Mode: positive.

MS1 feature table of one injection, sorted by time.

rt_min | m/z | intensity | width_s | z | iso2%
4.17 | 947.584 | 1.0e5 | 2 | - | -
4.17 | 626.218 | 9.4e4 | 2 | - | -
4.17 | 755.443 | 8.8e4 | 3 | - | -
4.17 | 768.454 | 8.2e4 | 3 | - | -
4.17 | 726.426 | 8.2e4 | 3 | - | -
4.17 | 619.215 | 8.0e4 | 2 | - | -
4.17 | 753.659 | 7.7e4 | 1 | - | -
4.17 | 747.439 | 7.0e4 | 3 | - | -
4.17 | 632.885 | 6.9e4 | 3 | - | -
4.17 | 949.074 | 6.7e4 | 1 | - | -
4.17 | 755.643 | 6.3e4 | 1 | - | -
4.17 | 752.674 | 5.5e4 | 1 | - | -
4.17 | 624.571 | 5.3e4 | 1 | - | -
4.17 | 285.518 | 5.3e4 | 4 | - | -
4.17 | 628.046 | 5.2e4 | 1 | - | -
4.17 | 625.363 | 4.7e4 | 2 | - | -
4.17 | 556.341 | 4.3e4 | 3 | - | -
4.17 | 548.331 | 4.2e4 | 2 | - | -
4.18 | 959.572 | 1.4e5 | 2 | 1 | -
4.18 | 948.567 | 1.3e5 | 2 | - | -
4.18 | 947.331 | 1.0e5 | 2 | 2 | -
4.18 | 958.591 | 1.0e5 | 2 | - | -
4.18 | 959.327 | 9.2e4 | 2 | 2 | -
4.18 | 770.468 | 9.2e4 | 6 | - | -
4.18 | 630.887 | 8.5e4 | 2 | - | -
4.18 | 629.384 | 7.9e4 | 7 | 3 | -
4.18 | 634.727 | 7.6e4 | 3 | - | -
4.18 | 753.445 | 7.5e4 | 2 | - | -
4.18 | 772.467 | 7.1e4 | 2 | - | -
4.18 | 754.443 | 6.9e4 | 2 | - | -
4.18 | 960.086 | 6.4e4 | 2 | 2 | -
4.18 | 642.895 | 6.3e4 | 2 | - | -
4.18 | 633.372 | 5.9e4 | 3 | - | -
4.18 | 627.868 | 5.8e4 | 2 | - | -
4.18 | 635.725 | 5.6e4 | 2 | - | -
4.18 | 764.448 | 5.5e4 | 1 | - | -
4.18 | 770.288 | 5.4e4 | 2 | - | -
4.18 | 764.653 | 5.2e4 | 2 | - | -
4.18 | 270.841 | 4.5e4 | 3 | - | -
4.18 | 643.728 | 1.3e5 | 4 | 3 | -
4.18 | 970.587 | 1.1e5 | 2 | 2 | -
4.18 | 656.909 | 1.0e5 | 4 | - | -
4.18 | 623.375 | 1.0e5 | 4 | 3 | -
4.18 | 633.723 | 1.0e5 | 2 | - | -
4.18 | 969.345 | 9.9e4 | 2 | 2 | -
4.18 | 987.598 | 9.3e4 | 3 | 1 | -
4.18 | 969.593 | 9.1e4 | 1 | - | -
4.18 | 981.837 | 8.9e4 | 2 | - | -
4.18 | 630.722 | 8.7e4 | 2 | - | -
4.18 | 637.380 | 8.4e4 | 3 | - | -
4.18 | 643.894 | 8.1e4 | 3 | - | -
4.18 | 970.334 | 7.9e4 | 2 | - | -
4.18 | 781.475 | 7.8e4 | 7 | - | -
4.18 | 759.450 | 7.0e4 | 2 | - | -
4.18 | 763.448 | 6.8e4 | 2 | - | -
4.18 | 776.668 | 6.5e4 | 2 | - | -
4.18 | 646.734 | 6.0e4 | 2 | - | -
4.18 | 965.087 | 5.4e4 | 2 | 2 | -
4.18 | 773.256 | 5.0e4 | 1 | - | -
4.18 | 476.625 | 3.8e4 | 2 | - | -
4.19 | 652.729 | 1.2e5 | 8 | 3 | -
4.19 | 981.592 | 1.1e5 | 2 | - | -
4.19 | 980.604 | 1.0e5 | 2 | - | -
4.19 | 638.052 | 1.0e5 | 7 | 3 | -
4.19 | 771.265 | 1.0e5 | 2 | - | -
4.19 | 659.401 | 9.8e4 | 4 | - | -
4.19 | 776.458 | 9.7e4 | 2 | - | -
4.19 | 992.602 | 9.6e4 | 2 | - | -
4.19 | 645.731 | 8.7e4 | 2 | - | -
4.19 | 980.356 | 8.5e4 | 2 | 2 | -
4.19 | 638.227 | 7.9e4 | 2 | 2 | -
4.19 | 647.378 | 7.6e4 | 3 | - | -
4.19 | 651.237 | 6.9e4 | 2 | - | -
4.19 | 645.375 | 6.6e4 | 2 | - | -
4.19 | 644.724 | 6.3e4 | 2 | - | -
4.19 | 789.669 | 5.8e4 | 2 | - | -
4.19 | 779.284 | 5.6e4 | 2 | - | -
4.19 | 785.670 | 5.5e4 | 1 | - | -
4.19 | 654.243 | 3.9e4 | 2 | - | -
4.19 | 667.741 | 1.3e5 | 6 | - | -
4.19 | 780.077 | 9.8e4 | 2 | - | -
4.19 | 991.363 | 9.5e4 | 2 | 2 | -
4.19 | 658.739 | 9.4e4 | 6 | - | -
4.19 | 991.608 | 9.0e4 | 2 | - | -
4.19 | 788.878 | 8.2e4 | 1 | - | -
4.19 | 785.464 | 8.0e4 | 3 | - | -
4.19 | 669.391 | 7.6e4 | 2 | - | -
4.19 | 659.384 | 7.0e4 | 3 | - | -
4.19 | 789.874 | 6.9e4 | 2 | - | -
4.19 | 666.391 | 6.3e4 | 3 | - | -
4.19 | 992.354 | 6.3e4 | 1 | - | -
4.19 | 668.391 | 6.2e4 | 3 | - | -
4.19 | 654.884 | 6.2e4 | 2 | - | -
4.19 | 794.279 | 6.0e4 | 2 | - | -
4.19 | 799.469 | 5.4e4 | 5 | - | -
4.19 | 674.917 | 5.1e4 | 3 | - | -
4.19 | 646.567 | 4.8e4 | 2 | - | -
4.19 | 715.435 | 4.7e4 | 2 | - | -
4.19 | 661.887 | 4.7e4 | 2 | - | -
4.19 | 791.467 | 4.6e4 | 1 | - | -
4.20 | 797.686 | 9.7e4 | 2 | - | -
4.20 | 797.887 | 8.7e4 | 2 | - | -
4.20 | 805.496 | 7.2e4 | 2 | - | -
4.20 | 796.897 | 7.1e4 | 2 | - | -
4.20 | 652.898 | 7.1e4 | 2 | 3 | -
4.20 | 672.246 | 6.8e4 | 3 | - | -
4.20 | 660.401 | 6.8e4 | 3 | - | -
4.20 | 665.743 | 6.6e4 | 2 | - | -
4.20 | 798.474 | 6.5e4 | 3 | - | -
4.20 | 667.581 | 6.2e4 | 2 | 3 | -
4.20 | 590.870 | 6.1e4 | 7 | - | -
4.20 | 673.395 | 5.6e4 | 2 | - | -
4.20 | 788.087 | 5.5e4 | 2 | - | -
4.20 | 573.348 | 5.5e4 | 3 | - | -
4.20 | 660.575 | 4.8e4 | 2 | - | -
4.20 | 659.753 | 4.6e4 | 2 | - | -
4.20 | 682.423 | 1.2e5 | 3 | 3 | -
4.20 | 806.690 | 1.1e5 | 2 | 1 | -
4.20 | 815.298 | 1.0e5 | 2 | - | -
4.20 | 806.491 | 9.3e4 | 2 | - | -
4.20 | 679.755 | 9.3e4 | 2 | - | -
4.20 | 657.405 | 9.1e4 | 3 | 3 | -
4.20 | 815.495 | 8.8e4 | 2 | - | -
4.20 | 807.477 | 8.1e4 | 2 | - | -
4.20 | 798.671 | 8.0e4 | 2 | - | -
4.20 | 674.251 | 7.7e4 | 2 | 2 | -
4.20 | 687.759 | 7.7e4 | 5 | - | -
4.20 | 797.487 | 7.5e4 | 2 | - | -
4.20 | 805.702 | 7.2e4 | 2 | - | -
4.20 | 661.242 | 7.2e4 | 3 | - | -
4.20 | 814.504 | 7.1e4 | 2 | - | -
4.20 | 676.741 | 6.9e4 | 2 | - | -
4.20 | 668.583 | 6.7e4 | 2 | - | -
4.20 | 667.096 | 6.7e4 | 2 | - | -
4.20 | 649.738 | 6.2e4 | 2 | - | -
4.20 | 788.682 | 6.2e4 | 2 | - | -
4.20 | 815.098 | 5.9e4 | 1 | - | -
4.20 | 816.484 | 5.4e4 | 1 | - | -
4.20 | 582.487 | 5.4e4 | 1 | - | -
4.20 | 803.279 | 5.4e4 | 1 | - | -
4.20 | 673.750 | 5.1e4 | 4 | - | -
4.20 | 664.097 | 5.0e4 | 3 | - | -
4.20 | 578.790 | 5.0e4 | 2 | - | -
4.20 | 665.076 | 4.8e4 | 2 | - | -
4.20 | 653.399 | 4.5e4 | 4 | 3 | -
4.20 | 877.522 | 4.4e4 | 4 | - | -
4.20 | 557.322 | 4.3e4 | 4 | - | -
4.21 | 824.099 | 1.0e5 | 2 | - | -
4.21 | 682.255 | 9.6e4 | 2 | 3 | -
4.21 | 675.080 | 9.5e4 | 2 | - | -
4.21 | 668.747 | 9.3e4 | 3 | - | -
4.21 | 682.746 | 9.0e4 | 5 | - | -
4.21 | 675.898 | 7.5e4 | 3 | 2 | -
4.21 | 676.898 | 7.0e4 | 2 | 2 | -
4.21 | 825.493 | 6.7e4 | 7 | - | -
4.21 | 825.293 | 6.0e4 | 2 | - | -
4.21 | 593.343 | 5.6e4 | 4 | - | -
4.21 | 833.898 | 5.6e4 | 2 | - | -
4.21 | 833.114 | 5.5e4 | 2 | - | -
4.21 | 668.893 | 5.0e4 | 2 | - | -
4.21 | 686.901 | 4.7e4 | 2 | - | -
4.21 | 675.397 | 4.6e4 | 2 | - | -
4.21 | 697.092 | 1.1e5 | 8 | 3 | -
4.21 | 675.250 | 1.1e5 | 3 | 2 | -
4.21 | 689.757 | 1.0e5 | 3 | 2 | -
4.21 | 824.304 | 9.8e4 | 2 | - | -
4.21 | 690.758 | 7.9e4 | 3 | 2 | -
4.21 | 678.753 | 7.8e4 | 3 | - | -
4.21 | 681.604 | 7.5e4 | 1 | - | -
4.21 | 841.913 | 7.4e4 | 2 | - | -
4.21 | 689.109 | 6.8e4 | 2 | - | -
4.21 | 686.258 | 6.3e4 | 2 | - | -
4.21 | 693.767 | 6.1e4 | 2 | 2 | -
4.21 | 690.402 | 6.1e4 | 2 | - | -
4.21 | 674.604 | 5.7e4 | 2 | - | -
4.21 | 582.638 | 5.5e4 | 2 | - | -
4.21 | 696.619 | 5.4e4 | 2 | - | -
4.21 | 833.305 | 5.3e4 | 2 | - | -
4.21 | 688.403 | 4.9e4 | 2 | - | -
4.21 | 593.106 | 4.3e4 | 3 | - | -
4.22 | 704.433 | 8.2e4 | 2 | 3 | -
4.22 | 697.921 | 7.2e4 | 2 | 3 | -
4.22 | 696.270 | 7.0e4 | 2 | - | -
4.22 | 597.650 | 6.9e4 | 2 | - | -
4.22 | 601.499 | 6.5e4 | 2 | - | -
4.22 | 703.621 | 6.3e4 | 2 | - | -
4.22 | 705.416 | 6.2e4 | 2 | - | -
4.22 | 832.114 | 6.0e4 | 2 | - | -
4.22 | 696.929 | 5.4e4 | 3 | 3 | -
4.22 | 840.923 | 5.3e4 | 2 | - | -
4.22 | 691.402 | 5.3e4 | 2 | - | -
4.22 | 535.325 | 5.3e4 | 4 | - | -
4.22 | 598.347 | 4.9e4 | 3 | - | -
4.22 | 850.510 | 4.9e4 | 2 | - | -
4.22 | 701.763 | 4.8e4 | 1 | - | -
4.22 | 594.650 | 4.8e4 | 1 | - | -
4.22 | 858.528 | 4.8e4 | 2 | - | -
4.23 | 613.361 | 8.5e4 | 3 | - | -
4.23 | 711.939 | 8.1e4 | 2 | - | -
4.23 | 704.600 | 7.8e4 | 2 | - | -
